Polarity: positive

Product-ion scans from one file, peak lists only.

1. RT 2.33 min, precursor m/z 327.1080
327.1079:100

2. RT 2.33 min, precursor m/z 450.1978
130.0868:11
146.0816:100
147.0849:6
163.0393:9
293.1503:5
325.0926:4
360.1302:27
360.1509:6
361.1334:5
365.0851:4
381.0591:4
450.1984:3

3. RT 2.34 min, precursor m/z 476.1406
163.0389:27
181.0495:6
277.0918:41
294.1183:29
299.0738:36
315.0476:24
322.1497:100
323.1530:15
325.0917:14
355.1024:63
356.1057:11
360.1290:35
361.1324:6
449.1078:9

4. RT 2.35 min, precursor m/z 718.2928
718.2928:100

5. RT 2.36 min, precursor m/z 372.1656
96.8578:48
96.8643:100
100.0843:37
115.8851:29
147.0445:72
147.1150:27
372.1646:70

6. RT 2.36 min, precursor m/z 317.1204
60.9801:1
72.9598:1
72.9632:1
96.8602:4
144.9616:1
155.0679:10
185.0422:9
203.0525:6
240.8954:1
309.8964:1
317.1210:100

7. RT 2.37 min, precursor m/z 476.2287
476.2287:100

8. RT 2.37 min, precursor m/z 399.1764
399.1765:100

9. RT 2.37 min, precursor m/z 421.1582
421.1582:100

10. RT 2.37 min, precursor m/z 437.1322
138.0551:6
165.0547:4
312.1656:11
340.1969:4
344.1343:100
345.1376:17
349.0896:11
360.1291:6
365.0638:16
372.1655:20
399.1765:40
400.1802:8
421.1583:13
437.1325:7

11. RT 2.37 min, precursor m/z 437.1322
59.9770:2
94.9179:2
96.8599:11
222.0174:2
227.8502:2
296.8974:2
377.1117:2
419.1219:6
437.1336:100

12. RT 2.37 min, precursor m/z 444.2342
444.2342:100

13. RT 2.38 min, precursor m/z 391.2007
391.2007:100

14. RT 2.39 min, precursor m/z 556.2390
556.2390:100

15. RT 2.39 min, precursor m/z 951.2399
951.2399:100

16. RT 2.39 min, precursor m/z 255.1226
130.0864:12
141.9587:3
146.0812:100
147.0845:7
163.0389:6

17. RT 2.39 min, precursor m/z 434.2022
434.2022:100

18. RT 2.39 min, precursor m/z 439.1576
439.1576:100

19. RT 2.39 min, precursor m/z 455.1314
455.1313:100

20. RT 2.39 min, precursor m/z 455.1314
96.8636:7
191.0776:2
244.1678:2
287.8729:2
325.7210:2
455.1360:100

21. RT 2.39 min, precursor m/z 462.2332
462.2332:100

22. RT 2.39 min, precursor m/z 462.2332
96.8583:13
96.8639:19
131.0497:51
163.0396:100
163.0755:31
181.0867:19
219.1010:13
237.1132:36
255.1230:55
325.0934:30
426.8871:12
440.4330:13
441.1216:13
462.2351:44

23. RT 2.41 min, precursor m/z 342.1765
342.1765:100

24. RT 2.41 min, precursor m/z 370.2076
61.9173:39
74.9435:30
96.8594:100
96.8657:54
103.0766:36
156.9278:32
164.0333:30
202.8869:31
227.0075:33
231.0673:67
234.0484:33
240.1797:31
337.8319:33
370.2111:56

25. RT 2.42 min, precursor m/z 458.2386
458.2386:100

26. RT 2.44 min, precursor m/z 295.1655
295.1655:100

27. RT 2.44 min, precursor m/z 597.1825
137.0600:9
138.0552:31
141.9588:5
146.0814:52
163.0391:8
277.0921:16
294.1187:10
299.0741:20
312.1656:11
315.0480:16
322.1500:100
323.1533:15
360.1505:9
597.1822:10

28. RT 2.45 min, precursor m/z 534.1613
130.0867:11
137.0601:10
138.0553:3
146.0816:100
147.0847:7
154.0865:4
312.1658:3
360.1502:4
534.1619:4

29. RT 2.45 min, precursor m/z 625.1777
625.1777:100

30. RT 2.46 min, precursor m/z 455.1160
455.1161:100

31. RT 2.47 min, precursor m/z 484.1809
127.0388:4
163.0388:3
277.0916:4
322.1494:8
433.1341:100
434.1373:20
435.1391:5
455.1157:36
456.1188:7
471.0895:5
478.1916:10

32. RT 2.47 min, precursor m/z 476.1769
476.1768:100

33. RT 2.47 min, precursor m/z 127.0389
127.0389:100

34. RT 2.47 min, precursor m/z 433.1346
433.1346:100

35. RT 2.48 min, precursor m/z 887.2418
887.2418:100

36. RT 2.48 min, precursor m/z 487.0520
127.0387:4
433.1342:100
434.1372:20
435.1391:4
455.1157:19
456.1195:4
471.0894:3
478.1916:5

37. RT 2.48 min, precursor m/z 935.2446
935.2446:100

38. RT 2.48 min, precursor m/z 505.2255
505.2255:100

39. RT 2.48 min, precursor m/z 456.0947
96.8595:15
96.8662:4
115.0397:2
145.0294:3
163.0396:37
166.0298:6
220.8602:2
325.0922:5
456.0948:100

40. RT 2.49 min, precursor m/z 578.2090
578.2090:100

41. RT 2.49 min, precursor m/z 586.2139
586.2139:100

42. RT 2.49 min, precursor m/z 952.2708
952.2708:100

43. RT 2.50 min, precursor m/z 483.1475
483.1475:100

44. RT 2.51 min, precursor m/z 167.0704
167.0704:100

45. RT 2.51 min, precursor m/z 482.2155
56.9832:2
96.8582:2
96.8631:4
136.8283:2
168.0427:12
261.1172:2
324.2675:3
482.2170:100

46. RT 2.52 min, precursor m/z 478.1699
478.1699:100

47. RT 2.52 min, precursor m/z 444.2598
444.2598:100

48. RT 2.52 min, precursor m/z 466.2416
466.2415:100

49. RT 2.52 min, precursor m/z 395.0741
163.0390:15
177.0548:55
195.0654:100
196.0687:11
277.0919:8
299.0740:12
300.1596:24
315.0477:8
322.1498:40
355.1026:25
357.1186:10
374.1448:42
379.1002:37
395.0741:11

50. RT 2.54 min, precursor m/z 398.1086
398.1086:100

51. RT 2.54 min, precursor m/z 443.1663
130.0865:12
137.0598:10
146.0813:100
163.0390:37
325.0919:27
387.1287:21
398.1085:30
404.1553:55
405.1587:11
409.1107:35
415.1348:9
420.0903:14
432.1867:36
433.1345:11

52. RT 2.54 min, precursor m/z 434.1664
434.1664:100

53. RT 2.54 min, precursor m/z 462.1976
462.1976:100

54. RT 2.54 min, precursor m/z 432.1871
432.1871:100

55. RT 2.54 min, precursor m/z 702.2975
702.2975:100

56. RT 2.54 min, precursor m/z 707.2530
707.2530:100

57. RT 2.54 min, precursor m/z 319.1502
146.1654:5
163.0391:12
177.0549:56
178.0582:6
195.0655:100
196.0688:10
219.1018:15
277.0921:24
294.1187:17
299.0741:36
300.0774:5
302.1238:7
315.0480:20
319.1501:7

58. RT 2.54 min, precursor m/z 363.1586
363.1586:100

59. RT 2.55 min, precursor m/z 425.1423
425.1423:100

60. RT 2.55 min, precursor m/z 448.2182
448.2182:100

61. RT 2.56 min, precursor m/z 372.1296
372.1296:100

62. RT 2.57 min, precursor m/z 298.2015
298.2015:100

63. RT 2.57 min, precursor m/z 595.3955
595.3955:100

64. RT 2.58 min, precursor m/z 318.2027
138.0550:23
141.9587:30
147.0441:22
163.0390:86
163.0753:31
177.0547:25
181.0495:46
182.9852:28
207.0652:42
225.0757:67
263.1390:31
282.1184:38
302.2075:23
318.2024:100

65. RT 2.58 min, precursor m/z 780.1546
780.1546:100

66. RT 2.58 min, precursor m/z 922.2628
922.2628:100

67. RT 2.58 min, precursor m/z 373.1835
373.0859:1
373.1066:1
373.1843:100
373.2825:1

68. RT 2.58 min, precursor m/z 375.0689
375.0689:100

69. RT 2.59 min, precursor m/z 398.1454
398.1454:100

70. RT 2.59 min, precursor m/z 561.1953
561.1953:100

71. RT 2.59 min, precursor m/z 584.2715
584.2715:100

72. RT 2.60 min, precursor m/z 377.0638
147.0443:33
163.0392:7
227.1280:3
322.1502:3
339.1080:100
340.1113:17
341.1134:3
355.1029:7
361.0898:9
370.1139:4
372.1295:5

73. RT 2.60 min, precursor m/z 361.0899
361.0899:100

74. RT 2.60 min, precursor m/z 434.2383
146.0812:9
153.1274:7
227.1277:15
373.1834:3
396.2595:4
406.2074:100
407.2105:20
408.2125:4
411.1625:32
412.1658:6
427.1364:5
434.2384:20

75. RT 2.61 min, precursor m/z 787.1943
147.0444:33
163.0393:7
227.1283:12
322.1504:7
339.1082:100
340.1116:18
355.1031:7
361.0901:10
384.1661:21
406.2081:47
407.2115:9
411.1634:20
434.2394:21
787.1943:6

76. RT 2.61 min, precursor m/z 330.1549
330.1549:100

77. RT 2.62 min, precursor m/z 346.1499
346.1499:100

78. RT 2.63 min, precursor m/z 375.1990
375.1990:100

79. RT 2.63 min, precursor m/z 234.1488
234.1488:100

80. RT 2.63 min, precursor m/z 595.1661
595.1661:100

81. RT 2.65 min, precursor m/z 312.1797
312.1797:100

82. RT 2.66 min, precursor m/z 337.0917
337.0917:100

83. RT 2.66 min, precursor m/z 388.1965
388.1965:100

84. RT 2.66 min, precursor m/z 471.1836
471.1836:100

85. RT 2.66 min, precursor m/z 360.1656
360.1656:100

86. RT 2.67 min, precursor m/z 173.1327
173.1327:100

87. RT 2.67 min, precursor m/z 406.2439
406.2439:100

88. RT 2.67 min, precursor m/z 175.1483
175.1483:100

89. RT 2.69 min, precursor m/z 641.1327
641.1328:100

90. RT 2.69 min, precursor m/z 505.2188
163.0392:61
209.1539:100
227.1645:24
299.0743:21
322.1500:73
337.0923:25
337.1873:22
339.1081:30
355.1026:32
406.2442:43
411.1995:32
432.2598:20
434.2755:89
505.2188:37

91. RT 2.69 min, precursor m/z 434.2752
434.2752:100
